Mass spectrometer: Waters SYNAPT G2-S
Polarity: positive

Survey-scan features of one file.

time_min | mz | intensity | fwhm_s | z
8.82 | 1039.347 | 8.2e2 | 14 | -
8.82 | 1169.208 | 5.6e2 | 15 | -
8.82 | 471.166 | 4.5e2 | 6 | -
8.85 | 397.234 | 1.3e3 | 6 | -
8.85 | 237.146 | 1.3e3 | 10 | -
8.85 | 125.986 | 5.2e2 | 23 | -
8.85 | 442.193 | 5.0e2 | 16 | -
8.86 | 504.174 | 6.2e2 | 33 | -
8.86 | 935.714 | 5.4e2 | 8 | -
8.88 | 448.201 | 1.3e3 | 42 | -
8.88 | 468.169 | 1.2e3 | 73 | -
8.88 | 170.096 | 6.4e2 | 16 | -
8.88 | 461.175 | 6.0e2 | 38 | -
8.88 | 374.167 | 5.9e2 | 14 | -
8.88 | 230.144 | 4.8e2 | 20 | -
8.90 | 344.315 | 2.8e3 | 4 | -
8.90 | 422.144 | 1.7e3 | 70 | 1
8.90 | 465.208 | 1.4e3 | 39 | 1
8.90 | 209.153 | 1.3e3 | 4 | -
8.90 | 935.501 | 5.8e2 | 11 | -
8.90 | 984.698 | 5.7e2 | 5 | -
8.90 | 453.343 | 5.3e2 | 26 | -
8.91 | 388.342 | 1.9e3 | 4 | -
8.91 | 407.175 | 1.3e3 | 51 | -
8.91 | 279.231 | 1.0e3 | 7 | -
8.91 | 307.187 | 7.6e2 | 11 | -
8.91 | 1099.541 | 6.5e2 | 5 | -
8.91 | 449.197 | 5.8e2 | 13 | -
8.91 | 433.166 | 5.1e2 | 13 | -
8.93 | 371.162 | 2.3e3 | 77 | -
8.93 | 424.181 | 1.4e3 | 43 | -
8.95 | 332.331 | 2.5e3 | 5 | -
8.95 | 283.187 | 1.6e3 | 8 | -
8.95 | 283.263 | 9.6e2 | 5 | -
8.95 | 351.213 | 5.1e2 | 7 | -
8.97 | 354.284 | 3.0e3 | 5 | -
8.97 | 375.214 | 2.2e3 | 5 | -
8.97 | 285.203 | 1.6e3 | 5 | -
8.97 | 467.191 | 7.3e2 | 14 | -
8.99 | 387.136 | 1.6e3 | 90 | -
8.99 | 179.107 | 6.9e2 | 17 | -
8.99 | 1100.608 | 6.7e2 | 9 | -
8.99 | 130.159 | 5.9e2 | 19 | -
9.01 | 466.174 | 2.5e3 | 77 | -
9.01 | 424.144 | 8.9e2 | 80 | -
9.01 | 503.204 | 7.5e2 | 24 | -
9.03 | 436.344 | 6.2e2 | 13 | -
9.03 | 481.182 | 4.7e2 | 18 | -
9.03 | 121.966 | 4.6e2 | 14 | -
9.03 | 240.887 | 4.6e2 | 19 | -
9.04 | 255.193 | 1.9e3 | 7 | -
9.04 | 339.250 | 1.7e3 | 10 | -
9.04 | 295.225 | 1.1e3 | 14 | -
9.04 | 1112.367 | 7.2e2 | 12 | -
9.04 | 403.110 | 5.0e2 | 22 | -
9.06 | 273.109 | 2.4e3 | 4 | -
9.06 | 257.151 | 2.1e3 | 5 | -
9.06 | 428.372 | 1.6e3 | 7 | -
9.06 | 372.165 | 6.5e2 | 27 | -
9.08 | 305.208 | 7.2e2 | 12 | -
9.08 | 140.951 | 5.7e2 | 31 | -
9.10 | 271.188 | 1.5e3 | 5 | -
9.10 | 149.132 | 1.0e3 | 5 | -
9.11 | 237.221 | 7.2e2 | 15 | -
9.14 | 469.165 | 8.3e2 | 69 | -
9.14 | 150.112 | 6.0e2 | 38 | -
9.16 | 301.141 | 1.1e3 | 8 | -
9.16 | 251.162 | 9.2e2 | 22 | -
9.17 | 302.078 | 5.3e2 | 43 | -
9.21 | 421.147 | 4.7e2 | 23 | -
9.26 | 372.347 | 1.7e3 | 5 | -
9.29 | 112.967 | 1.1e3 | 91 | -
9.29 | 291.193 | 5.3e2 | 8 | -
9.30 | 265.177 | 9.7e2 | 20 | -
9.30 | 179.106 | 7.4e2 | 31 | -
9.32 | 177.127 | 2.5e3 | 7 | -
9.32 | 133.065 | 2.5e3 | 4 | -
9.32 | 176.119 | 1.8e3 | 4 | -
9.32 | 209.153 | 1.2e3 | 4 | -
9.32 | 159.117 | 6.0e2 | 13 | -
9.32 | 419.167 | 5.6e2 | 28 | -
9.32 | 194.118 | 4.2e2 | 12 | -
9.34 | 721.921 | 2.2e3 | 5 | 2
9.34 | 312.362 | 1.6e3 | 4 | -
9.34 | 719.444 | 1.5e3 | 5 | 2
9.34 | 743.934 | 1.3e3 | 4 | 2
9.34 | 724.400 | 1.3e3 | 6 | 2
9.34 | 732.383 | 1.2e3 | 5 | -
9.34 | 318.240 | 1.1e3 | 12 | -
9.34 | 383.308 | 8.8e2 | 24 | -
9.35 | 699.907 | 2.8e3 | 6 | 2
9.35 | 697.431 | 2.0e3 | 6 | 2
9.35 | 702.385 | 1.9e3 | 5 | 2
9.35 | 685.881 | 1.9e3 | 7 | 2
9.35 | 707.895 | 1.8e3 | 6 | 2
9.35 | 710.373 | 1.6e3 | 6 | 2
9.35 | 729.907 | 1.2e3 | 4 | 2
9.35 | 435.140 | 8.2e2 | 48 | -
9.35 | 265.131 | 6.7e2 | 88 | -
9.35 | 213.164 | 6.3e2 | 4 | -
